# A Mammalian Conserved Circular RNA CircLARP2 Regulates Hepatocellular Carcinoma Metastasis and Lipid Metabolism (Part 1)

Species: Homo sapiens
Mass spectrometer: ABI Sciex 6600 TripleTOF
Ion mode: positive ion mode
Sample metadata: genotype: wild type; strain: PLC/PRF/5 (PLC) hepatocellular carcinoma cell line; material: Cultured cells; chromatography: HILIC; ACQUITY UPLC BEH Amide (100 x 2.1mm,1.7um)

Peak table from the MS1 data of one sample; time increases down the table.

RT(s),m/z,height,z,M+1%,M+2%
79,158.059,6.0e3,-,-,-
79,149.069,3.7e3,-,-,-
79,174.078,3.0e3,-,-,-
80,218.092,1.0e4,-,-,-
80,211.108,7.6e3,-,-,-
80,228.231,3.2e3,-,-,-
80,329.111,3.1e3,-,-,-
80,416.225,2.4e3,-,-,-
80,134.078,3.9e3,-,-,-
80,759.565,3.4e3,-,-,-
80,112.057,3.0e3,-,-,-
80,260.256,2.5e3,-,-,-
81,306.265,6.1e3,-,-,-
81,285.100,4.2e3,-,-,-
81,207.122,3.0e3,-,-,-
81,284.294,2.6e3,-,-,-
81,171.147,2.4e3,-,-,-
81,147.053,2.2e3,-,-,-
82,367.133,8.2e3,-,-,-
82,205.085,3.5e3,-,-,-
82,221.092,5.7e3,1,18,-
83,245.481,2.4e3,-,-,-
83,310.306,2.2e3,-,-,-
84,108.054,4.1e3,-,-,-
84,231.249,4.0e3,-,-,-
84,365.155,3.0e3,-,-,-
86,281.107,2.7e3,-,-,-
86,129.065,2.3e3,-,-,-
86,203.102,9.4e3,1,14,-
86,132.043,5.9e3,-,-,-
86,310.309,2.8e3,-,-,-
87,168.064,2.0e4,1,11,-
87,148.059,2.3e3,-,-,-
88,334.294,7.3e3,1,21,-
88,147.075,6.3e3,1,14,-
88,146.059,3.3e3,-,-,-
88,207.126,3.0e3,-,-,-
88,281.105,2.6e3,-,-,-
88,100.075,2.3e3,-,-,-
89,157.076,4.1e3,-,-,-
89,122.059,2.8e3,-,-,-
90,393.207,3.0e3,1,25,-
91,279.158,2.5e3,-,-,-
93,284.328,2.5e3,-,-,-
93,89.071,2.4e3,-,-,-
94,251.095,2.7e3,-,-,-
94,406.350,4.3e3,1,27,-
94,314.091,2.7e3,-,-,-
94,788.602,2.2e3,-,-,-
96,180.067,2.2e3,-,-,-
96,250.092,1.9e4,-,-,-
97,513.532,3.7e3,1,39,-
97,219.075,2.3e3,-,-,-
98,297.174,2.9e3,-,-,-
98,416.256,2.6e3,-,-,-
98,485.502,7.1e3,-,-,-
99,306.262,1.5e4,1,22,-
99,163.042,5.0e3,-,-,-
99,221.090,4.3e3,-,-,-
99,119.034,3.2e3,-,-,-
99,135.064,2.5e3,-,-,-
99,610.180,2.3e3,1,60,-
99,146.058,2.2e3,-,-,-
100,61.039,2.0e4,-,-,-
100,415.252,1.1e4,-,-,-
101,457.473,2.5e3,1,38,-
101,272.294,2.2e3,-,-,-
101,124.086,1.2e4,1,6,-
103,84.044,5.4e3,-,-,-
103,186.074,3.0e3,-,-,-
103,161.091,1.7e4,-,-,-
103,359.133,3.7e3,1,32,-
103,167.081,2.2e3,-,-,-
103,126.054,2.2e3,-,-,-
104,153.073,7.1e3,-,-,-
104,242.283,5.4e3,-,-,-
104,221.092,4.1e3,1,18,-
104,207.123,2.8e3,-,-,-
105,746.598,2.8e3,-,-,-
105,145.075,5.5e3,-,-,-
105,173.070,5.4e3,-,-,-
106,267.145,1.1e4,1,16,-
106,244.262,7.5e3,1,21,-
106,326.377,3.6e3,1,23,-
106,226.067,2.4e3,-,-,-
106,272.184,2.3e3,-,-,-
107,330.244,2.4e3,1,34,-
107,172.086,2.4e3,-,-,-
108,459.277,4.6e3,1,37,-
109,214.251,6.2e3,1,17,-
109,74.060,5.6e3,-,-,-
110,350.287,2.7e3,1,23,-
110,246.206,6.5e3,1,21,-
110,157.075,4.3e3,1,17,-
110,125.070,2.4e3,-,-,-
111,348.310,2.6e3,-,-,-
112,300.289,1.3e4,1,22,-
112,146.060,2.5e3,-,-,-
113,332.330,4.4e3,1,23,-
113,131.067,2.4e3,-,-,-
113,368.424,2.3e3,1,38,-
113,280.262,6.5e3,1,26,-
114,268.263,2.6e3,-,-,-
114,314.340,2.5e3,-,-,-
115,520.331,1.8e4,1,24,-
115,244.190,7.5e3,1,17,-
115,266.173,6.8e3,1,14,-
115,503.303,2.4e3,1,28,-
115,304.299,1.1e4,1,26,-
115,254.247,3.6e3,-,-,-
115,208.169,3.5e3,-,-,-
116,312.361,4.0e3,1,32,-
118,284.330,1.0e4,1,21,-
120,443.231,4.3e3,1,28,-
121,774.596,3.1e3,-,-,-
123,564.357,1.2e4,1,26,6
124,746.582,1.1e4,-,-,-
124,400.340,5.9e3,-,-,-
124,772.583,4.0e3,-,-,-
124,731.538,2.5e3,-,-,-
126,194.067,2.8e3,-,-,-
126,195.076,2.6e3,-,-,-
127,292.180,8.1e3,1,21,-
127,730.535,5.2e3,-,-,-
127,309.325,3.7e3,-,-,-
127,720.550,2.3e3,-,-,-
128,706.536,1.0e4,-,-,-
128,387.266,6.9e3,1,32,9
128,246.151,4.1e3,1,21,-
129,144.175,4.6e3,-,-,-
129,705.524,2.3e3,-,-,-
130,281.294,8.5e3,-,-,-
130,608.383,7.6e3,1,32,-
130,256.299,5.9e3,-,-,-
130,314.343,1.4e4,1,29,-
130,368.134,1.1e4,-,-,-
130,369.132,3.7e3,-,-,-
130,362.324,2.5e3,1,24,-
131,314.340,1.8e4,1,23,-
131,236.077,3.5e3,1,20,-
132,312.326,7.6e3,1,22,-
132,725.552,3.8e3,-,-,-
132,678.503,3.0e3,1,47,-
132,228.267,9.2e3,1,16,-
132,205.085,3.3e3,1,18,-
132,212.164,2.4e3,-,-,-
133,389.112,6.2e3,1,23,9
133,211.118,2.9e3,-,-,-
134,160.042,1.2e4,1,9,6
134,335.104,1.1e4,1,16,-
134,176.070,8.4e3,1,10,-
134,357.086,7.2e3,1,22,9
134,798.539,3.9e3,-,-,-
134,373.060,2.3e3,-,-,-
135,272.293,3.8e3,1,28,-
135,270.316,1.0e4,1,19,-
135,480.342,2.5e3,-,-,-
136,334.294,1.1e4,1,20,-
136,200.237,1.1e4,1,15,-
136,652.408,5.0e3,1,31,9
137,816.585,9.0e3,1,49,-
137,372.308,4.7e3,-,-,-
138,242.284,1.1e4,1,16,-
138,818.603,1.5e4,1,45,-
138,222.096,2.9e3,1,20,-
138,275.274,2.2e3,-,-,-
139,766.570,1.9e4,1,46,-
139,832.582,1.7e4,1,52,-
139,820.614,7.2e3,1,49,-
139,244.262,5.4e3,1,19,-
139,235.117,4.4e3,-,-,-
139,764.551,3.9e3,1,53,-
140,834.594,1.1e4,1,49,-
140,258.107,3.4e3,1,19,-
140,830.561,3.1e3,1,53,-
141,770.602,1.7e4,1,47,-
141,810.597,1.6e4,1,42,-
141,836.611,5.5e3,1,45,33
141,804.548,4.2e3,1,51,-
141,385.272,3.9e3,1,27,-
141,214.251,3.5e3,-,-,-
141,776.551,2.8e3,1,49,-
141,607.506,2.2e3,1,51,-
141,812.611,1.3e4,1,44,-
141,748.527,1.2e4,1,54,-
141,364.258,3.0e3,1,27,-
141,229.538,2.4e3,-,-,-
142,814.627,1.4e4,1,47,18
142,742.569,9.2e3,1,52,-
142,724.521,5.6e3,1,44,-
142,750.538,5.5e3,1,42,-
142,824.554,4.1e3,1,49,25
142,696.433,3.8e3,1,45,15
142,798.596,3.1e3,1,55,-
142,361.270,2.3e3,1,18,-
143,800.611,7.0e3,1,48,24
143,780.548,1.4e4,1,56,-
143,773.589,1.2e4,-,-,-
143,303.173,6.5e3,1,22,-
143,800.617,6.0e3,1,56,28
144,774.597,1.6e4,1,50,14
144,282.189,5.5e3,-,-,-
145,756.549,1.4e4,1,45,-
145,186.220,6.9e3,1,13,-
145,627.530,3.9e3,1,37,-
145,758.215,3.1e3,-,-,-
145,690.539,1.1e4,1,46,-
145,764.522,3.0e3,1,44,-
145,799.540,3.0e3,1,53,-
145,625.514,2.9e3,1,53,-
145,749.576,2.9e3,-,-,-
145,790.535,2.6e3,-,-,-
145,206.154,2.2e3,-,-,-
146,316.308,2.7e3,-,-,-
146,599.499,2.7e3,1,48,-
147,740.519,3.3e3,-,-,-
147,720.551,1.1e4,1,37,14
147,770.508,4.9e3,1,50,-
147,203.218,3.3e3,-,-,-
147,742.538,2.9e3,1,49,-
147,693.557,2.9e3,-,-,-
147,752.518,2.4e3,1,67,-
148,702.538,2.8e3,-,-,-
148,601.518,2.7e3,1,48,-
149,603.531,8.7e3,1,45,-
149,728.516,7.3e3,1,41,-
149,575.501,6.1e3,1,39,-
149,369.344,3.8e3,1,26,-
149,523.352,3.4e3,-,-,-
149,726.500,3.3e3,1,53,-
149,522.353,1.2e4,1,30,-
149,716.522,5.0e3,1,47,-
149,317.318,2.8e3,-,-,-
149,290.139,2.6e3,1,21,-
150,577.515,5.9e3,1,39,-
150,549.484,3.6e3,1,46,-
150,700.487,3.2e3,1,43,-
150,317.312,2.3e3,-,-,-
150,524.366,2.2e3,-,-,-
151,155.154,1.3e4,1,8,-
151,798.538,6.4e3,-,-,-
151,690.504,3.3e3,-,-,-
151,158.059,2.2e3,-,-,-
151,367.130,1.8e4,1,19,8
151,389.113,3.7e3,1,19,-
152,149.022,5.1e3,-,-,-
152,544.335,2.8e3,-,-,-
153,725.550,3.3e3,-,-,-
154,335.105,1.3e4,1,19,7
154,160.042,1.2e4,1,9,7
154,176.071,9.8e3,1,11,-
154,529.354,6.9e3,1,34,-
154,346.329,4.0e3,-,-,-
154,373.059,3.8e3,1,20,15
154,357.087,1.4e4,1,21,7
155,174.185,1.0e4,-,-,-
155,678.467,5.8e3,1,30,-
156,676.452,1.1e4,1,38,-
156,274.139,3.1e3,-,-,-
157,698.430,3.1e3,1,45,-
157,362.325,6.8e3,-,-,-
157,636.455,2.6e3,-,-,-
158,672.419,9.4e3,1,34,13
158,119.034,6.8e3,-,-,-
158,304.284,3.5e3,-,-,-
158,688.391,2.9e3,1,47,-
158,231.083,2.6e3,-,-,-
159,518.318,2.9e3,-,-,-
159,648.420,2.7e3,1,46,-
159,347.161,7.9e3,1,19,7
159,113.034,6.4e3,-,-,-
159,445.288,2.6e3,2,30,-
160,189.073,8.8e3,1,8,-
160,636.422,2.8e3,1,37,-
161,170.091,1.5e4,1,9,-
161,252.092,1.5e4,1,17,8
161,258.094,1.4e4,1,12,3
161,344.141,1.1e4,1,25,-
161,725.554,1.0e4,1,40,16
161,110.070,7.1e3,-,-,-
161,290.267,6.6e3,-,-,-
161,622.405,3.0e3,1,27,-
161,596.327,2.9e3,1,47,-
162,205.086,2.8e3,-,-,-
163,572.329,3.5e3,1,43,-
164,550.347,1.2e4,1,36,7
164,186.075,5.4e3,-,-,-
164,454.385,3.8e3,-,-,-
164,102.127,8.0e3,-,-,-
164,741.527,4.0e3,-,-,-
165,204.086,1.0e4,-,-,-
165,524.333,7.5e3,1,36,-
165,138.053,5.2e3,1,13,-
165,598.336,3.3e3,-,-,-
166,428.370,1.5e4,1,29,-
166,236.110,5.7e3,-,-,-
166,554.286,4.0e3,-,-,-
166,111.090,2.9e3,-,-,-
166,424.337,3.0e3,1,30,-
167,267.275,7.6e3,-,-,-
167,262.235,7.5e3,-,-,-
167,522.313,7.3e3,-,-,-
167,294.101,4.7e3,-,-,-
167,543.188,3.3e3,-,-,-
167,240.229,3.2e3,-,-,-
167,502.120,2.9e3,-,-,-
167,424.343,2.9e3,-,-,-
168,414.354,8.7e3,-,-,-
168,343.293,7.2e3,1,30,-
168,530.281,2.5e3,1,40,-
168,398.147,1.1e4,1,17,5
168,86.071,8.0e3,-,-,-
168,412.339,4.7e3,1,42,-
168,496.301,4.6e3,-,-,-
169,398.144,1.1e4,1,18,5
169,113.717,3.4e3,-,-,-
169,474.342,2.2e3,-,-,-
170,397.148,3.4e3,-,-,-
170,124.084,2.9e3,-,-,-
170,262.102,8.9e3,-,-,-
170,312.109,4.5e3,-,-,-
170,168.064,3.4e3,-,-,-
170,371.077,3.0e3,-,-,-
170,220.108,2.5e3,-,-,-
171,386.324,1.7e4,1,25,-
171,813.680,1.1e4,1,39,13
171,811.663,8.1e3,1,52,-
171,130.061,5.0e3,-,-,-
171,211.137,3.3e3,-,-,-
171,293.105,2.5e3,-,-,-
172,290.122,1.1e4,1,18,-
172,372.077,8.1e3,1,31,12
172,785.649,6.1e3,1,46,-
172,358.294,4.0e3,1,37,-
172,761.577,3.5e3,-,-,-
172,799.661,2.8e3,1,55,-
172,786.647,2.8e3,-,-,-
172,258.108,2.6e3,1,30,-
172,390.085,2.3e3,-,-,-
172,294.098,7.1e3,1,20,-
172,678.559,4.1e3,1,22,-
172,757.621,2.6e3,1,68,31
172,253.105,2.6e3,-,-,-
172,221.092,2.5e3,-,-,-
173,370.292,1.6e4,1,30,-
173,436.352,1.6e4,1,23,-
173,238.106,5.5e3,-,-,-
173,124.087,3.6e3,-,-,-
173,536.402,3.5e3,1,34,-
173,533.336,2.5e3,-,-,-
173,732.555,2.4e3,-,-,-
173,194.068,2.3e3,-,-,-
174,731.601,1.5e4,1,38,11
174,150.112,7.0e3,-,-,-
174,145.075,6.6e3,-,-,-
174,275.141,3.6e3,-,-,-
174,192.100,3.3e3,-,-,-
174,432.319,3.3e3,-,-,-
174,301.150,3.2e3,-,-,-
174,319.129,2.5e3,-,-,-
174,194.065,2.4e3,-,-,-
174,152.069,1.0e4,1,9,-
174,717.583,8.8e3,1,44,-
174,422.336,4.6e3,-,-,-
174,715.569,3.4e3,-,-,-
175,685.558,1.1e4,1,65,-
175,725.547,6.9e3,1,42,-
175,741.529,3.7e3,1,38,-
175,101.107,3.5e3,-,-,-
175,781.550,2.3e3,-,-,-
175,313.273,2.2e3,-,-,-
176,725.555,6.5e3,1,45,-
176,761.516,4.2e3,1,75,73
176,687.542,3.1e3,1,66,-
176,714.552,2.2e3,-,-,-
176,408.321,1.6e4,1,27,-
176,298.096,6.4e3,-,-,-
176,329.150,4.5e3,1,17,-
176,224.076,4.4e3,-,-,-
176,112.049,3.8e3,-,-,-
176,121.039,3.1e3,-,-,-
176,226.083,3.0e3,-,-,-
176,495.361,2.7e3,-,-,-
176,166.087,2.4e3,-,-,-
177,673.521,8.7e3,1,39,-
177,218.091,7.3e3,1,13,-
177,233.093,7.1e3,1,13,-
177,158.116,3.8e3,-,-,-
177,409.320,3.1e3,-,-,-
177,192.050,3.1e3,-,-,-
177,634.478,3.0e3,-,-,-
177,263.096,2.7e3,-,-,-
177,314.095,2.7e3,-,-,-
177,293.100,2.6e3,-,-,-
177,137.045,2.5e3,-,-,-
177,156.078,2.4e3,-,-,-
177,311.118,2.3e3,-,-,-
178,661.524,6.1e3,1,53,-
178,334.295,3.0e3,-,-,-
178,124.084,2.2e3,-,-,-
